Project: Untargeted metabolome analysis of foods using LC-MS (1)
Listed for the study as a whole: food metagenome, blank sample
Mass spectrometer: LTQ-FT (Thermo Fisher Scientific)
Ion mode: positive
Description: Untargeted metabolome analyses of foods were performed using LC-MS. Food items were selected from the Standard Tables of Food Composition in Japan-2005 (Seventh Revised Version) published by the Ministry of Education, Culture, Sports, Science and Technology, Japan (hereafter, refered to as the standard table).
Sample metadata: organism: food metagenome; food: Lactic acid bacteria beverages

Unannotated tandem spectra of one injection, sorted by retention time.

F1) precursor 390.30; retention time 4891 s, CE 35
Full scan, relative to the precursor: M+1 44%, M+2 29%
**Dominant** 341.271
**Minor** 359.126
**Trace** 355.161, 372.387, 373.233

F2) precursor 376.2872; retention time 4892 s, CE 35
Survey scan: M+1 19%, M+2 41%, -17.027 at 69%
**Dominant** 209.138, 361.012
**Major** 123.093, 216.267, 305.059, 343.212, 365.681
**Minor** 242.856

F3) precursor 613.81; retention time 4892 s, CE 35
**Dominant** 379.070, 531.117, 596.540
**Major** 411.399, 518.248, 595.576
**Minor** 464.753, 563.772, 576.861

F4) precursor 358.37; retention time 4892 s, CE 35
**Dominant** 340.392
**Trace** 218.124, 276.328, 295.222, 309.290, 314.274, 315.202, 321.147, 323.365, 327.122, 344.277

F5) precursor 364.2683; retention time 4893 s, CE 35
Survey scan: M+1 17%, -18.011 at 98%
**Dominant** 346.098, 347.177
**Minor** 149.159, 191.200, 195.136, 237.183, 240.981, 274.080, 297.168, 304.044, 305.108, 319.930, 328.790, 342.916

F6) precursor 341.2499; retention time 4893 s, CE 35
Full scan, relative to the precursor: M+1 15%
**Dominant** 325.221
**Trace** 247.223, 307.193

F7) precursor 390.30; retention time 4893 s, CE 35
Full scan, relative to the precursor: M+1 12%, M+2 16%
**Dominant** 341.336
**Minor** 359.014
**Trace** 355.168, 372.201, 372.999

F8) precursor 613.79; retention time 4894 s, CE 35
**Dominant** 596.314
**Major** 486.253, 493.188, 496.273, 497.223, 541.601, 567.248, 568.572
**Minor** 371.305, 463.965, 487.308, 489.666, 550.480, 595.389

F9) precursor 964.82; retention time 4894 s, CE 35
**Dominant** 742.481, 774.634
**Major** 440.146, 757.728, 897.978
**Minor** 519.378, 695.398

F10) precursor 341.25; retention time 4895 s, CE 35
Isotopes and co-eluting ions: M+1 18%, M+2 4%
**Dominant** 323.291
**Trace** 135.078, 216.961, 247.252

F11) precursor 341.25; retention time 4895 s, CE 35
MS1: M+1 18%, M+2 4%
**Dominant** 325.241
**Trace** 307.343

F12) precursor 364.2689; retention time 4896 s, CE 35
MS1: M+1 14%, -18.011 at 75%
**Dominant** 346.178
**Major** 305.326, 347.252
**Minor** 140.846, 193.182, 200.865, 216.909, 245.175, 269.218, 307.974, 325.761, 329.080, 333.265, 342.985

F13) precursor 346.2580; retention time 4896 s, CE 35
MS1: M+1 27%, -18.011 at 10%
**Dominant** 328.179
**Major** 275.316, 279.278, 293.217, 329.097
**Minor** 196.865, 235.188, 241.274, 253.231, 277.025, 297.312, 310.247, 311.119, 315.091

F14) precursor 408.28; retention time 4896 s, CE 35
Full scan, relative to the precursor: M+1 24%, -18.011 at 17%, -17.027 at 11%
**Dominant** 341.168
**Major** 212.761, 315.869, 365.240
**Minor** 159.205, 181.059, 211.124, 236.878, 265.792, 323.119, 337.063, 355.080, 373.202, 377.335

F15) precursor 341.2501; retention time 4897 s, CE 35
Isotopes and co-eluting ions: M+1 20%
**Dominant** 323.310
**Trace** 107.025, 120.929, 151.190

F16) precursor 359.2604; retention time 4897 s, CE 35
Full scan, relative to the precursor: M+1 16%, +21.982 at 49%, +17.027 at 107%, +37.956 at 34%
**Dominant** 341.289
**Minor** 251.246
**Trace** 247.192, 265.281, 315.292, 323.359, 342.005, 344.274, 345.327

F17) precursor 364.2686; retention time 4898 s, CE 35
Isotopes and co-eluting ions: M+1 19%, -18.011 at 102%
**Dominant** 345.775, 346.401
**Major** 133.148, 179.226, 210.980, 219.140, 327.393, 328.930, 333.043, 347.019, 355.181
**Minor** 136.932, 274.067, 277.287

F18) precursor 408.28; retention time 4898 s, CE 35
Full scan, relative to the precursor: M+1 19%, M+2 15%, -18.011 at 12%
**Dominant** 390.412, 391.178
**Major** 265.171, 341.147, 359.146
**Minor** 181.040, 237.222, 319.048, 324.212, 348.271, 357.275, 366.960, 373.056, 377.441

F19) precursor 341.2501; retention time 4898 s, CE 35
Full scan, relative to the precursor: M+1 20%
**Dominant** 325.322
**Trace** 294.029, 297.196, 307.288, 328.131

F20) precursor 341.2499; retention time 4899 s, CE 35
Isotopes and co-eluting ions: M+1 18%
**Dominant** 323.310
**Trace** 135.036, 211.146, 217.166, 245.150, 299.299, 305.284

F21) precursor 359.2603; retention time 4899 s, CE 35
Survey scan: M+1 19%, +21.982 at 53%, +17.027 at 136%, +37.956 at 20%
**Dominant** 341.279
**Minor** 251.227, 340.380
**Trace** 247.290, 265.256, 314.242, 327.997, 344.180

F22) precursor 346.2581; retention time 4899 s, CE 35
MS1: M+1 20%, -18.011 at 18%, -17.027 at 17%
**Dominant** 328.116
**Major** 293.281, 297.022, 315.168, 329.134
**Minor** 122.936, 134.861, 140.871, 175.090, 179.070, 261.170, 265.172, 310.081, 311.044

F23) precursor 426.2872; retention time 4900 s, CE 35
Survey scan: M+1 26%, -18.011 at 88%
**Dominant** 408.250
**Minor** 281.285, 336.388, 359.808, 377.029, 403.768
**Trace** 155.944, 242.293, 279.792, 303.919, 350.274, 391.715, 409.018, 411.326

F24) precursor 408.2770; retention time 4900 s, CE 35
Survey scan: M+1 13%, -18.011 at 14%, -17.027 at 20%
**Dominant** 341.305, 390.229
**Major** 355.124, 359.168, 373.056, 390.991
**Minor** 122.952, 183.129, 227.059, 243.230, 247.191, 265.261, 319.943, 324.698

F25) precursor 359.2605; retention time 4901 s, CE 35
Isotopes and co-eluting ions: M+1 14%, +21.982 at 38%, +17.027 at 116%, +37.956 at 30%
**Dominant** 341.377
**Minor** 251.240, 265.281, 344.169
**Trace** 121.073, 205.228, 210.943, 267.151, 285.281, 303.330, 315.288, 323.257, 328.013, 339.081

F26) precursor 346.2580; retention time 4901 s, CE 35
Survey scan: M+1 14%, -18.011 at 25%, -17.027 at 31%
**Dominant** 328.253, 329.078
**Major** 235.145, 297.212, 310.325
**Minor** 168.803, 183.035, 223.097, 251.221, 275.111, 279.240, 293.076, 311.131, 314.996

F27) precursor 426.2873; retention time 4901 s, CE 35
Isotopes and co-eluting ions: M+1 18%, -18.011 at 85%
**Dominant** 408.411
**Major** 298.156, 321.263, 372.931, 398.426, 410.288, 417.511
**Minor** 206.154, 281.336, 309.278, 359.213, 407.411
**Trace** 409.283

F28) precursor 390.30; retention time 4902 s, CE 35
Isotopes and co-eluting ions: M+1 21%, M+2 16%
**Dominant** 341.323
**Trace** 355.071, 357.320, 359.322, 372.400, 373.280

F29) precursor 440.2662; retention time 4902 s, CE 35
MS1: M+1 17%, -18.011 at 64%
**Dominant** 422.348
**Major** 391.250
**Minor** 171.073, 314.717, 326.400, 339.725, 342.134, 343.700, 346.394, 357.271, 394.470, 405.205, 409.227, 423.083

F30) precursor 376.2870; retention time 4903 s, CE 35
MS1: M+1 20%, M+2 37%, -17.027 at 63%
**Dominant** 341.275
**Major** 327.365, 358.350, 359.101
**Minor** 185.084, 263.071, 289.197, 326.274, 344.999
**Trace** 157.012, 186.120, 209.182, 313.279, 330.345

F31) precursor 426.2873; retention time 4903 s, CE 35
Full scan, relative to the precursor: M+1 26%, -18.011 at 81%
**Dominant** 408.283
**Minor** 394.015, 411.371
**Trace** 146.851, 218.975, 297.233, 308.075, 314.218, 327.348, 331.114, 377.269, 384.218, 389.375, 408.954

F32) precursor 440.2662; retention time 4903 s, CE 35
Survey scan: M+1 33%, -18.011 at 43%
**Dominant** 422.417
**Major** 173.092, 340.387, 350.072, 404.865, 421.672
**Minor** 134.994, 223.224, 234.824, 281.248, 307.091, 339.176, 353.324, 394.275

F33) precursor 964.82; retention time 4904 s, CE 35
**Dominant** 530.308, 639.524, 830.316, 848.073

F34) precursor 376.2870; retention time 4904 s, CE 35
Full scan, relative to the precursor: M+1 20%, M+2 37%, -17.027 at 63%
**Dominant** 360.052, 361.130
**Major** 189.221, 225.117, 270.303, 288.684
**Minor** 144.966, 147.169, 155.012, 272.988, 320.267, 342.863, 346.164, 369.377

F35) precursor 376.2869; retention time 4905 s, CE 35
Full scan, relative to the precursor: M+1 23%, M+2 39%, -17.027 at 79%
**Dominant** 341.255, 359.159
**Major** 357.414
**Minor** 272.228, 285.282
**Trace** 128.096, 139.152, 171.074, 177.106, 208.927, 242.113, 279.952, 299.092, 367.181

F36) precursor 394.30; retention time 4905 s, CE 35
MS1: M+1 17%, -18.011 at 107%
**Dominant** 359.427, 376.376, 377.330
**Major** 135.003, 341.080, 343.262, 349.686, 350.328, 362.080
**Minor** 251.176, 253.730, 272.922, 319.296, 348.231

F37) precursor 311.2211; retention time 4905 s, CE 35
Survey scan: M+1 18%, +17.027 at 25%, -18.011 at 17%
**Dominant** 293.248
**Minor** 275.204
**Trace** 152.950, 195.239, 227.063, 253.218, 265.174

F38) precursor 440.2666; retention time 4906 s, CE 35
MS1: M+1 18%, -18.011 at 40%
**Dominant** 340.302, 422.267
**Major** 404.858, 421.254
**Minor** 147.119, 167.092, 247.153, 281.096, 356.955, 380.398, 387.120, 423.153
**Trace** 297.155, 339.122

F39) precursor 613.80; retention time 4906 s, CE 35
**Dominant** 595.286, 596.143
**Major** 470.512, 485.120, 509.132, 567.259, 596.805
**Minor** 409.127, 489.386, 535.394, 557.380, 577.028, 577.830, 586.881

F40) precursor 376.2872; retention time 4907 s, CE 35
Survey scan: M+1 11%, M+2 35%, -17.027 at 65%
**Dominant** 327.127, 341.282
**Major** 359.360
**Minor** 225.108, 241.061, 249.021, 313.213, 357.399
**Trace** 117.989, 141.172, 154.033, 159.170, 308.782, 331.061

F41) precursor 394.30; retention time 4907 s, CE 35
**Dominant** 377.225
**Major** 340.774, 345.421, 366.322, 369.770, 376.222
**Minor** 148.876, 247.952, 285.050, 330.867, 348.415, 363.343, 371.177, 379.389

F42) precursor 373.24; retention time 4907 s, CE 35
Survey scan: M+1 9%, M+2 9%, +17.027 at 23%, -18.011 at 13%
**Dominant** 355.301
**Minor** 282.706, 337.170, 358.251
**Trace** 156.942, 186.864, 203.007, 257.278, 265.279, 271.243, 278.871, 281.216, 327.270, 339.169

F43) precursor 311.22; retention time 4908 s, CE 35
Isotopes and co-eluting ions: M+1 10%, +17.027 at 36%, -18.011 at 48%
**Dominant** 293.275
**Minor** 253.144, 275.191
**Trace** 151.104, 153.101, 167.106, 168.841, 185.052, 195.090, 197.220, 239.282, 249.202, 269.797, 284.312

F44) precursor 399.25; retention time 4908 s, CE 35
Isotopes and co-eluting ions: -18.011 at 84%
**Dominant** 381.232
**Major** 269.182, 305.240, 311.371, 353.357
**Minor** 149.028, 183.864, 209.142, 226.229, 271.219, 282.892, 310.363, 313.350, 391.261

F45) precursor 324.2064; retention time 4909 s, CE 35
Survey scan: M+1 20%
**Dominant** 268.138
**Trace** 212.077

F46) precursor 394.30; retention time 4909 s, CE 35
**Dominant** 341.354, 375.998
**Major** 237.121, 327.081, 377.260
**Minor** 192.918, 203.098, 233.203, 271.292, 323.356, 335.341, 344.358, 345.060, 357.919

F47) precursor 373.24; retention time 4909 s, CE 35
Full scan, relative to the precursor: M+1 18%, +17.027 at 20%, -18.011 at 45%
**Dominant** 355.377
**Minor** 172.992, 281.173, 358.296
**Trace** 187.070, 211.031, 215.175, 283.116, 291.791, 306.142, 317.347, 339.168, 343.288, 357.325

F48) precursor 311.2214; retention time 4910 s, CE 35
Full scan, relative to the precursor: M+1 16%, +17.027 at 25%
**Dominant** 293.175
**Trace** 211.061, 221.084, 225.149, 239.091, 253.227, 269.247, 275.280, 283.034

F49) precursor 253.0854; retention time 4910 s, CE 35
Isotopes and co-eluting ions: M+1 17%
**Dominant** 235.134
**Major** 151.078, 217.236, 225.162
**Minor** 161.209, 193.045, 197.176, 207.044, 238.016
**Trace** 123.001, 133.176, 194.064, 226.220, 234.117

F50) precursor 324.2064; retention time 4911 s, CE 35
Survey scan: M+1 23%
**Dominant** 268.206
**Trace** 212.099, 306.131

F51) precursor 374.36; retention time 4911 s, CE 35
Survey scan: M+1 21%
**Dominant** 356.407
**Major** 338.791
**Trace** 122.051, 182.954, 197.208, 199.043, 272.216, 284.094, 289.138, 311.090, 312.881, 327.291, 343.332, 357.206

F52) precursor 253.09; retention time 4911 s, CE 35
**Dominant** 150.991, 217.025, 235.033
**Minor** 129.005, 138.964, 177.080
**Trace** 149.198

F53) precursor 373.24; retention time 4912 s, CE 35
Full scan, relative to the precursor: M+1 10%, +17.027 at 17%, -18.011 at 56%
**Dominant** 355.241
**Minor** 181.093, 200.176, 239.142, 284.732, 319.138, 327.120, 358.319
**Trace** 179.094, 261.182, 273.135, 281.277, 306.001, 359.267

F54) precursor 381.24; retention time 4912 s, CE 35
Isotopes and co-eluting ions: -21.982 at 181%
**Dominant** 363.229
**Minor** 227.213
**Trace** 193.096, 219.169, 267.205, 289.278, 291.158, 297.353, 309.349, 311.314, 317.257, 321.181, 323.236, 364.729

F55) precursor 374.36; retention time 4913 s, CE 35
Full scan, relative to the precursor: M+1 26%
**Dominant** 326.391
**Trace** 122.030, 208.921, 226.209, 254.070, 278.961, 280.170, 294.258, 303.256, 320.671, 324.982, 338.352, 339.360, 342.983

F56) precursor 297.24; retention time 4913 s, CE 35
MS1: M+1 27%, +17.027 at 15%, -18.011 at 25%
**Dominant** 279.116
**Minor** 260.915
**Trace** 94.861, 166.048, 193.064, 239.230, 243.090, 255.957

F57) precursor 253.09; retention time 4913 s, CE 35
**Dominant** 235.243
**Minor** 118.956, 123.108, 147.154, 211.173, 238.254
**Trace** 80.902, 151.011, 152.074, 161.050, 167.050, 187.987, 199.201, 242.108

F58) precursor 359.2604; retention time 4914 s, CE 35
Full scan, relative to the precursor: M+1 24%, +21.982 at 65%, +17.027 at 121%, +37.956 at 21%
**Dominant** 342.375
**Major** 310.885
**Minor** 117.098, 275.091, 293.181, 324.959, 341.274, 342.979, 345.239
**Trace** 128.900, 162.988, 174.829, 215.197, 328.953

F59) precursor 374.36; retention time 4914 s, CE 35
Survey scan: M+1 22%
**Dominant** 326.491, 356.467
**Minor** 315.530
**Trace** 271.038, 294.430, 312.600, 338.246, 357.591

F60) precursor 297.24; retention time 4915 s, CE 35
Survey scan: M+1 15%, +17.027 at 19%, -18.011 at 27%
**Dominant** 279.295
**Minor** 261.222
**Trace** 123.138, 162.850, 197.089, 207.186, 239.117, 243.123, 251.217, 255.138
